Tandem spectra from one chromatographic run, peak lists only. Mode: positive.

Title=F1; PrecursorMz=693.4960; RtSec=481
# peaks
295.192[0.06]
321.208[0.50]
377.234[0.23]
633.432[0.02]
633.474[0.85]
633.505[0.05]
693.492[1.00]

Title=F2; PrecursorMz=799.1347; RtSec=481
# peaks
217.018[0.50]
393.054[0.09]
411.046[1.00]
587.045[0.03]
587.070[0.05]
605.073[0.36]
781.070[0.04]

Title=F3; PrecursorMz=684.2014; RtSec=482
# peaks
73.050[0.01]
147.066[0.02]
207.032[0.03]
221.085[0.06]
266.999[0.03]
281.051[0.04]
295.102[0.01]
324.986[0.01]
341.017[0.22]
355.070[0.13]
359.027[0.01]
400.984[0.03]
429.088[0.33]
445.132[0.01]
475.004[0.01]
489.051[0.02]
643.525[0.01]
684.200[1.00]

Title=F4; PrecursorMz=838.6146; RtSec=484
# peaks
184.073[0.13]
217.017[0.25]
218.022[0.04]
643.527[0.19]
644.526[1.00]
654.615[0.04]
655.615[0.30]
773.536[0.03]
778.601[0.08]
779.607[0.58]
832.663[0.02]

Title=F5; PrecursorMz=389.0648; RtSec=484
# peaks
116.969[0.36]
134.979[0.04]
152.989[0.02]
195.036[1.00]
371.054[0.16]
389.064[0.05]

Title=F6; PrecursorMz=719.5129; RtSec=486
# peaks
319.193[0.07]
321.212[0.36]
321.233[0.03]
377.242[0.04]
404.312[0.02]
405.314[0.02]
659.490[0.66]
719.510[1.00]

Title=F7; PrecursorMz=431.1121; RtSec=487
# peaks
116.969[0.21]
134.977[0.05]
195.035[0.73]
237.083[1.00]

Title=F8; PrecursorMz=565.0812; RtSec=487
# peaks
116.969[0.02]
192.898[0.03]
195.036[0.31]
268.950[0.04]
295.001[0.03]
310.996[0.04]
329.008[0.12]
353.048[0.03]
371.053[1.00]
565.084[0.10]

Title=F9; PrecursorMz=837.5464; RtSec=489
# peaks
654.611[0.67]
778.605[1.00]
835.015[0.03]
835.054[0.02]

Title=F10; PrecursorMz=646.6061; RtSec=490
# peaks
250.240[0.02]
252.271[0.06]
262.252[0.17]
264.268[0.38]
264.291[0.02]
280.268[0.03]
282.275[0.03]
282.289[0.03]
610.595[0.13]
616.578[0.02]
616.591[0.04]
628.604[1.00]
646.608[0.64]

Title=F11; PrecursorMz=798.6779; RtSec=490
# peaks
184.072[0.14]
250.253[0.06]
264.267[0.16]
600.603[0.17]
602.622[0.02]
618.622[0.44]
636.631[0.07]
636.668[0.03]
657.595[0.04]
780.666[1.00]
780.727[0.02]
798.685[0.85]

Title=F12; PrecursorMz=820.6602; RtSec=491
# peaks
125.001[0.06]
166.062[0.03]
184.074[0.98]
185.075[0.10]
186.077[0.06]
187.085[0.05]
188.082[0.03]
614.613[0.02]
637.640[0.09]
761.513[0.03]
761.635[0.16]
762.579[0.04]
797.669[0.04]
797.701[0.04]
815.692[0.27]
815.724[0.09]
820.654[1.00]

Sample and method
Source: Homo sapiens
Study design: Plasma from obese breast cancer survivors in a clinical weight loss study (low carbohydrate or low fat diet) was profiled by LC-MS, alongside rat plasma and mammary fat pad tissue from a parallel weight loss model.
Method: QTOF positive mode
Material: plasma
Project: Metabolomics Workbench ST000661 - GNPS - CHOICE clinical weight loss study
